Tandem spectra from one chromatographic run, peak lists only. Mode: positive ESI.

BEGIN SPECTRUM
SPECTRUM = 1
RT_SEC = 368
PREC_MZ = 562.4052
(136.1197, 63)
(226.9470, 73)
(246.0534, 62)
(277.1495, 77)
(306.9132, 100)
(335.0532, 88)
(335.1588, 68)
(380.9431, 75)
(402.2314, 69)
(450.8441, 70)
END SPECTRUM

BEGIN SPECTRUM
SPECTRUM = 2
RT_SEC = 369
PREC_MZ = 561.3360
(104.1053, 100)
(132.1004, 83)
(133.1064, 44)
(141.0914, 39)
(221.1500, 30)
(288.9157, 30)
(388.8926, 38)
(389.1988, 37)
(412.3686, 33)
(473.2846, 31)
END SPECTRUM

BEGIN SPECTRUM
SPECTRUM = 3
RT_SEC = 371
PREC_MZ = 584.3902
(107.9689, 15)
(299.1561, 20)
(309.1798, 15)
(336.0918, 15)
(400.8391, 18)
(440.2743, 15)
(525.2808, 100)
(526.2748, 30)
(526.2911, 19)
(527.2893, 25)
END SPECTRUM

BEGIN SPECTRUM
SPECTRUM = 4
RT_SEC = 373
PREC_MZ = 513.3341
(121.0988, 68)
(135.0001, 87)
(231.0874, 65)
(242.9656, 65)
(253.0952, 91)
(283.0987, 87)
(310.8857, 100)
(313.1461, 68)
(363.1507, 79)
(454.2805, 68)
END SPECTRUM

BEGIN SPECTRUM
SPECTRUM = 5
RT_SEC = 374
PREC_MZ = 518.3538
(146.9820, 20)
(209.0002, 13)
(239.1219, 12)
(293.0597, 13)
(361.0110, 14)
(388.8366, 14)
(429.1449, 14)
(437.2054, 12)
(459.2469, 100)
(460.2540, 40)
END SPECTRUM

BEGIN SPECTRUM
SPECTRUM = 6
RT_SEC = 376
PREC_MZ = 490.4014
(104.1068, 100)
(107.9693, 13)
(119.0339, 12)
(125.1022, 10)
(132.1020, 32)
(178.1031, 21)
(249.1030, 11)
(316.0623, 11)
(377.3579, 11)
(446.3752, 12)
END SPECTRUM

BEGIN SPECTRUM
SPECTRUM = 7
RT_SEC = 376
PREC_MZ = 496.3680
(104.1050, 66)
(123.0391, 19)
(151.8805, 22)
(184.0749, 100)
(187.1447, 21)
(221.9347, 18)
(269.2163, 19)
(349.1873, 24)
(367.1710, 18)
(391.1993, 20)
END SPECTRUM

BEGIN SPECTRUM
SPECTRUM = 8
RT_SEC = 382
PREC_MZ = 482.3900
(104.1071, 100)
(104.1226, 46)
(105.1088, 23)
(110.0117, 28)
(184.0791, 25)
(241.0494, 23)
(286.9461, 21)
(305.1405, 29)
(356.1237, 21)
(462.8470, 20)
END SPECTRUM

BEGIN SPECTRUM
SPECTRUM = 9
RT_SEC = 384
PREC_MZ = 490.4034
(104.1065, 100)
(132.1028, 36)
(135.0025, 9)
(257.1897, 4)
(264.1396, 5)
(277.1366, 5)
(366.3207, 4)
(383.1477, 5)
(429.3282, 4)
(488.2549, 5)
END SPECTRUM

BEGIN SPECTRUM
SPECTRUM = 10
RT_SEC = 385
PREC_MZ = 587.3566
(107.9630, 70)
(165.0887, 74)
(167.0892, 75)
(256.9153, 78)
(302.1543, 100)
(335.1797, 70)
(363.1356, 67)
(489.2625, 66)
(547.0950, 77)
(585.2640, 64)
END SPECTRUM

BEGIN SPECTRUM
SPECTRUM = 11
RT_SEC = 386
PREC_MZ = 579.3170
(149.0184, 22)
(164.0697, 14)
(230.9924, 33)
(249.0103, 22)
(321.1805, 16)
(353.2629, 100)
(354.2697, 53)
(364.0876, 16)
(370.0701, 15)
(415.0670, 16)
END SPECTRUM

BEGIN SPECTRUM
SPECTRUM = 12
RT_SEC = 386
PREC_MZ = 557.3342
(137.1316, 16)
(211.2385, 16)
(226.1791, 19)
(239.2340, 39)
(275.2443, 16)
(313.2706, 100)
(314.2794, 30)
(317.2195, 16)
(319.1934, 19)
(405.8700, 16)
END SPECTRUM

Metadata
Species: Acropora yongei
Mass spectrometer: maXis
Material: coral tissue extract
Method: C18 UPLC, positive ESI, maXis Q-TOF
Extract: 70% methanol
Dataset: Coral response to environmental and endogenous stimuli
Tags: coral, bleaching, growth, ontogeny
